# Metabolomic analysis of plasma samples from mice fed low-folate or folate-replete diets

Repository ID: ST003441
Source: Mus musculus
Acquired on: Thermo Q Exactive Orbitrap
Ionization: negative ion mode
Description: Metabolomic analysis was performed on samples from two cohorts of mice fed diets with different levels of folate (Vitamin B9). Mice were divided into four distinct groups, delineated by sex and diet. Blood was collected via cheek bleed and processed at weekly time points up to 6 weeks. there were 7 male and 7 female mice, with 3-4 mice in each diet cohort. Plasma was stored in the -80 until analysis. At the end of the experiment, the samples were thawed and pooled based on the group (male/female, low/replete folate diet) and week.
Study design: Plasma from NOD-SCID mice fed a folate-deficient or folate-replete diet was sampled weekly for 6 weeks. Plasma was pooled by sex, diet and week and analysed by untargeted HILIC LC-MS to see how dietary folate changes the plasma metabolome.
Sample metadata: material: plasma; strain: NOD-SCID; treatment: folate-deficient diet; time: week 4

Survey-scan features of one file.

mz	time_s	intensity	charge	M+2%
243.024	637	9.3e4	-	-
247.031	637	6.0e4	-	-
265.006	637	3.6e4	-	-
83.014	637	3.6e4	-	-
458.841	637	3.5e4	-	-
307.152	637	2.8e4	-	-
152.981	637	2.6e4	-	-
222.927	637	2.5e4	-	-
255.060	637	2.5e4	-	-
282.253	637	2.0e4	-	-
198.955	638	1.9e5	-	-
319.900	638	2.8e4	-	-
145.020	638	2.3e4	-	-
397.866	638	1.9e4	-	-
337.899	639	7.4e4	-	-
222.916	639	7.4e4	-	-
140.012	639	5.6e4	-	-
150.938	639	3.5e4	-	-
241.013	639	3.2e4	-	-
184.968	639	2.8e4	-	-
343.981	639	2.7e4	-	-
269.013	639	2.6e4	-	-
240.021	639	2.5e4	-	-
219.940	639	2.5e4	-	-
168.949	639	2.1e4	-	-
141.056	639	2.0e4	-	-
185.119	639	2.0e4	-	-
496.825	639	1.9e4	-	-
167.054	639	1.9e4	-	-
150.031	641	2.0e5	-	-
396.958	641	1.5e5	1	-
166.997	641	8.3e4	-	-
105.038	641	7.2e4	-	-
422.954	641	3.8e4	-	-
326.966	641	2.3e4	-	-
344.977	642	1.1e5	1	-
206.989	642	3.8e4	-	-
272.961	642	2.6e4	-	-
239.035	642	2.5e4	-	-
371.067	642	2.0e4	-	-
278.929	642	2.0e4	-	-
172.143	642	1.9e4	-	-
407.903	642	1.8e4	-	-
474.935	643	9.3e4	1	-
257.925	643	8.5e4	-	-
209.828	643	1.9e4	-	-
296.123	644	7.6e4	-	-
229.012	644	3.5e4	-	-
299.914	644	2.8e4	-	-
302.929	644	2.1e4	-	-
274.141	645	1.2e5	1	-
260.089	645	4.0e4	-	-
78.967	645	3.1e4	-	-
261.029	645	3.1e4	-	-
175.955	645	2.8e4	-	-
185.869	645	2.4e4	-	-
842.561	645	2.0e4	-	-
251.166	645	1.8e4	-	-
269.213	645	1.8e4	-	-
259.013	647	6.7e4	-	-
152.972	647	2.8e4	-	-
336.870	647	2.5e4	-	-
196.904	647	2.1e4	-	-
120.997	647	2.1e4	-	-
364.890	647	2.0e4	-	-
440.873	648	2.7e4	-	-
272.884	649	7.8e4	-	-
78.959	649	7.5e4	-	-
390.951	650	3.1e4	-	-
164.036	650	2.2e4	-	-
370.870	651	1.5e5	1	-
103.004	651	5.7e4	-	-
323.063	651	2.0e4	-	-
333.060	653	1.4e5	-	-
474.844	653	1.0e5	-	-
411.091	653	7.3e4	-	-
279.164	653	2.7e4	-	-
126.056	653	2.2e4	-	-
465.305	653	2.0e4	-	-
468.145	653	2.0e4	-	-
172.026	653	1.9e4	-	-
135.945	654	7.9e4	-	-
221.061	654	7.2e4	-	-
414.877	654	6.4e4	-	-
236.922	654	5.8e4	-	-
259.023	654	5.2e4	-	-
253.051	654	3.6e4	-	-
352.859	654	3.4e4	-	-
137.941	654	3.2e4	-	-
395.870	654	2.9e4	-	-
476.841	654	2.8e4	-	-
194.997	654	2.7e4	-	-
473.847	654	2.5e4	-	-
240.890	654	2.5e4	-	-
552.821	654	2.1e4	-	-
888.570	654	1.8e4	-	-
221.013	655	3.4e4	-	-
412.826	655	2.8e4	-	-
254.884	655	2.5e4	-	-
205.053	655	2.4e4	-	-
